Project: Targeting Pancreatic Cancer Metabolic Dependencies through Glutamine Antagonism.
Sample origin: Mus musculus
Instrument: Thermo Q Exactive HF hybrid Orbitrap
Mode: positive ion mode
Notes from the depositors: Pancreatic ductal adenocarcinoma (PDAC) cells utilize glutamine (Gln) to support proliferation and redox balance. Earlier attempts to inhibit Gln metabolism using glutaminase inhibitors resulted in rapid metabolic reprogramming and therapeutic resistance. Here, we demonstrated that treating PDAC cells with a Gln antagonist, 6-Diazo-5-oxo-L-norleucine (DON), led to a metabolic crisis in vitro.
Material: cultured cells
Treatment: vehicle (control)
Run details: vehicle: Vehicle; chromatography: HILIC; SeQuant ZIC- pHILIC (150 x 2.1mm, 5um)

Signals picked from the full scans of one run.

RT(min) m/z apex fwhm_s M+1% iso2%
14.22 302.9926 4.1e4 16 - -
14.22 121.9598 4.0e4 13 - -
14.22 487.7537 3.1e4 38 - -
14.24 243.1434 7.8e4 22 - -
14.24 494.1051 5.6e4 17 - -
14.24 78.0512 4.0e4 10 - -
14.24 78.0397 3.9e4 12 - -
14.24 339.0134 3.5e4 17 - -
14.26 431.1010 2.0e5 14 9 8
14.26 212.1512 1.2e5 20 - -
14.26 449.0757 4.0e4 14 - -
14.26 402.9766 3.9e4 21 - -
14.30 121.9663 5.0e4 12 - -
14.30 148.0604 4.1e4 21 - -
14.33 212.0396 1.2e5 12 - -
14.35 78.0292 3.6e4 8 - -
14.39 212.1519 8.4e4 9 - -
14.39 78.0518 3.9e4 9 - -
14.43 130.9665 4.1e4 132 - -
14.46 132.1019 4.1e4 66 - -
14.46 121.9182 3.9e4 9 - -
14.48 300.8909 6.6e4 30 - -
14.48 380.8566 6.1e4 25 - -
14.48 164.9300 5.8e4 57 - -
14.48 276.9201 3.3e4 22 - -
14.48 322.8725 3.1e4 23 - -
14.50 508.0013 9.3e4 46 - -
14.52 104.0875 8.1e4 11 - -
14.52 323.0683 3.1e4 16 - -
14.54 198.9433 7.3e4 31 - -
14.54 78.0521 4.4e4 18 - -
14.57 104.1260 1.3e5 9 - -
14.57 262.9064 6.7e4 30 - -
14.57 78.0512 5.6e4 5 - -
14.57 140.9947 4.8e4 31 - -
14.57 78.0396 4.6e4 7 - -
14.59 208.9820 9.4e4 21 - -
14.59 404.0238 6.3e4 17 - -
14.59 121.9158 6.0e4 22 - -
14.59 104.1454 5.9e4 7 - -
14.61 187.0001 9.6e4 22 - -
14.61 340.0799 7.4e4 14 - -
14.61 78.0288 5.5e4 6 - -
14.61 428.0352 3.2e4 53 - -
14.63 88.0763 1.3e5 134 - -
14.63 121.9375 8.3e4 9 - -
14.63 78.0402 6.5e4 6 - -
14.63 230.9636 3.8e4 14 - -
14.65 104.0875 2.0e5 5 - -
14.65 78.0516 1.1e5 10 - -
14.67 104.1179 1.0e5 9 - -
14.67 831.0255 5.1e4 19 - -
14.67 618.1964 5.0e4 22 - -
14.67 104.3387 3.4e4 13 - -
14.67 104.1813 3.1e4 22 - -
14.69 104.0688 1.5e5 10 - -
14.69 830.7784 3.7e4 5 - -
14.69 906.8486 3.1e4 9 - -
14.72 104.1454 1.6e5 8 - -
14.72 78.0290 1.1e5 6 - -
14.72 78.0405 9.3e4 8 - -
14.72 906.3921 4.4e4 24 - -
14.72 78.0161 4.2e4 17 - -
14.72 487.9331 3.4e4 23 - -
14.74 104.0683 1.8e5 5 - -
14.74 617.9475 8.2e4 22 - -
14.74 831.1941 5.7e4 14 - -
14.74 767.2568 4.2e4 6 - -
14.74 121.9513 4.0e4 14 - -
14.76 88.0762 2.1e5 15 - -
14.76 104.3591 1.2e5 19 - -
14.76 212.0401 8.3e4 10 - -
14.76 103.8763 8.2e4 19 - -
14.76 104.3391 7.5e4 10 - -
14.76 104.0948 7.1e4 13 - -
14.76 121.9193 5.6e4 9 - -
14.76 104.0656 5.0e4 18 - -
14.76 997.0312 4.8e4 18 - -
14.76 104.0444 3.1e4 21 - -
14.78 103.8560 1.2e5 6 - -
14.78 104.0954 9.9e4 13 - -
14.78 906.7593 6.7e4 10 - -
14.78 906.3015 4.9e4 12 - -
14.78 831.2787 4.8e4 17 - -
14.78 906.4849 4.7e4 39 - -
14.78 78.0427 4.7e4 17 - -
14.78 121.9429 4.1e4 18 - -
14.80 121.9596 1.5e5 10 - -
14.80 78.0624 6.7e4 14 - -
14.80 78.0499 5.8e4 13 - -
14.80 78.0170 5.7e4 16 - -
14.80 78.0262 5.5e4 14 - -
14.80 121.9821 4.8e4 22 - -
14.80 78.0447 3.5e4 28 - -
14.82 121.9148 1.5e5 10 - -
14.82 78.0511 1.2e5 5 - -
14.82 121.8936 4.8e4 21 - -
14.82 355.0728 3.2e4 18 - -
14.85 212.0382 1.3e5 21 - -
14.85 78.0527 1.0e5 12 - -
